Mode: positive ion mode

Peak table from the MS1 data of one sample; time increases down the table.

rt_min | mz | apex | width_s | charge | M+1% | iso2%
13.83 | 399.309 | 1.6e1 | 4 | - | - | -
13.83 | 452.418 | 8.1e0 | 5 | - | - | -
13.84 | 100.010 | 2.3e1 | 9 | - | - | -
13.85 | 241.888 | 2.1e1 | 5 | - | - | -
13.85 | 138.975 | 1.5e1 | 4 | - | - | -
13.85 | 291.875 | 1.0e1 | 3 | - | - | -
13.85 | 588.551 | 9.1e0 | 4 | - | - | -
13.86 | 182.962 | 4.6e1 | 7 | - | - | -
13.86 | 110.016 | 2.6e1 | 23 | - | - | -
13.87 | 284.907 | 1.6e1 | 7 | - | - | -
13.87 | 137.962 | 1.5e1 | 3 | - | - | -
13.87 | 707.486 | 1.4e1 | 6 | - | - | -
13.88 | 223.986 | 3.4e1 | 5 | - | - | -
13.88 | 245.875 | 2.2e1 | 4 | - | - | -
13.89 | 158.963 | 2.2e1 | 11 | - | - | -
13.89 | 141.978 | 3.7e1 | 3 | - | - | -
13.89 | 548.507 | 1.1e1 | 6 | - | - | -
13.89 | 538.509 | 9.1e0 | 6 | - | - | -
13.90 | 143.959 | 6.1e1 | 12 | - | - | -
13.90 | 145.951 | 2.6e1 | 10 | - | - | -
13.92 | 100.506 | 6.7e1 | 123 | - | - | -
13.92 | 438.382 | 1.6e1 | 11 | - | - | -
13.92 | 751.512 | 1.5e1 | 5 | - | - | -
13.93 | 662.627 | 9.4e0 | 3 | - | - | -
13.94 | 128.951 | 1.0e1 | 7 | - | - | -
13.94 | 115.964 | 2.9e1 | 5 | - | - | -
13.94 | 464.414 | 1.4e1 | 8 | - | - | -
13.94 | 578.566 | 1.3e1 | 5 | - | - | -
13.94 | 452.411 | 1.2e1 | 5 | - | - | -
13.96 | 429.296 | 1.1e1 | 4 | - | - | -
13.98 | 113.009 | 2.5e1 | 10 | - | - | -
13.98 | 575.401 | 1.6e1 | 3 | - | - | -
13.98 | 566.545 | 1.3e1 | 4 | - | - | -
13.99 | 594.569 | 1.3e1 | 8 | - | - | -
13.99 | 154.960 | 1.3e1 | 6 | - | - | -
13.99 | 795.519 | 1.2e1 | 9 | - | - | -
13.99 | 531.386 | 1.1e1 | 6 | - | - | -
13.99 | 604.565 | 1.1e1 | 3 | - | - | -
13.99 | 101.965 | 9.6e0 | 11 | - | - | -
14.00 | 478.441 | 1.1e1 | 5 | - | - | -
14.01 | 101.010 | 1.2e1 | 3 | - | - | -
14.01 | 571.445 | 1.1e1 | 5 | - | - | -
14.01 | 536.515 | 1.0e1 | 4 | - | - | -
14.02 | 140.993 | 5.1e1 | 12 | - | - | -
14.02 | 186.972 | 3.9e1 | 19 | - | - | -
14.02 | 618.596 | 1.3e1 | 4 | - | - | -
14.02 | 143.065 | 1.2e1 | 6 | - | - | -
14.03 | 443.332 | 2.1e1 | 8 | - | - | -
14.03 | 165.986 | 1.9e1 | 8 | - | - | -
14.03 | 608.615 | 1.1e1 | 8 | - | - | -
14.04 | 100.956 | 1.2e1 | 8 | - | - | -
14.05 | 154.965 | 1.4e1 | 7 | - | - | -
14.05 | 141.953 | 2.8e1 | 3 | - | - | -
14.05 | 115.962 | 2.7e1 | 3 | - | - | -
14.05 | 142.985 | 2.4e1 | 10 | - | - | -
14.05 | 110.015 | 2.3e1 | 18 | - | - | -
14.05 | 575.398 | 1.2e1 | 6 | - | - | -
14.06 | 144.977 | 1.6e1 | 9 | - | - | -
14.06 | 494.457 | 1.1e1 | 7 | - | - | -
14.06 | 426.393 | 9.1e0 | 5 | - | - | -
14.07 | 114.011 | 1.0e1 | 8 | - | - | -
14.08 | 452.411 | 1.1e1 | 8 | - | - | -
14.10 | 566.540 | 1.3e1 | 7 | - | - | -
14.11 | 241.879 | 2.3e1 | 11 | - | - | -
14.11 | 580.566 | 1.5e1 | 5 | - | - | -
14.11 | 117.956 | 1.4e1 | 19 | - | - | -
14.11 | 516.425 | 1.1e1 | 4 | - | - | -
14.11 | 100.010 | 1.8e1 | 4 | - | - | -
14.11 | 520.479 | 1.3e1 | 4 | - | - | -
14.11 | 101.507 | 9.4e0 | 4 | - | - | -
14.13 | 142.989 | 1.7e1 | 9 | - | - | -
14.13 | 101.502 | 1.0e1 | 9 | - | - | -
14.13 | 619.581 | 8.1e0 | 3 | - | - | -
14.14 | 113.961 | 2.3e1 | 16 | - | - | -
14.14 | 487.355 | 1.9e1 | 7 | - | - | -
14.14 | 492.450 | 1.2e1 | 8 | - | - | -
14.14 | 592.574 | 1.2e1 | 4 | - | - | -
14.14 | 506.466 | 1.2e1 | 5 | - | - | -
14.14 | 504.445 | 1.1e1 | 4 | - | - | -
14.15 | 113.013 | 3.3e1 | 24 | - | - | -
14.15 | 144.981 | 1.8e1 | 7 | - | - | -
14.15 | 154.958 | 1.2e1 | 4 | - | - | -
14.15 | 566.570 | 1.1e1 | 4 | - | - | -
14.16 | 245.877 | 2.4e1 | 6 | - | - | -
14.16 | 538.521 | 1.6e1 | 6 | - | - | -
14.16 | 676.657 | 8.1e0 | 9 | - | - | -
14.16 | 243.881 | 4.7e1 | 10 | - | - | -
14.16 | 487.340 | 1.8e1 | 5 | - | - | -
14.17 | 145.950 | 3.1e1 | 8 | - | - | -
14.17 | 540.540 | 1.0e1 | 5 | - | - | -
14.18 | 101.071 | 2.2e1 | 6 | - | - | -
14.18 | 138.970 | 1.7e1 | 12 | - | - | -
14.18 | 399.291 | 1.7e1 | 3 | - | - | -
14.19 | 117.961 | 1.2e1 | 5 | - | - | -
14.20 | 443.327 | 2.4e1 | 5 | - | - | -
14.20 | 100.010 | 1.8e1 | 7 | - | - | -
14.20 | 576.532 | 1.8e1 | 5 | - | - | -
14.20 | 154.965 | 1.6e1 | 6 | - | - | -
14.20 | 651.642 | 9.1e0 | 2 | - | - | -
14.21 | 112.514 | 3.3e1 | 46 | - | - | -
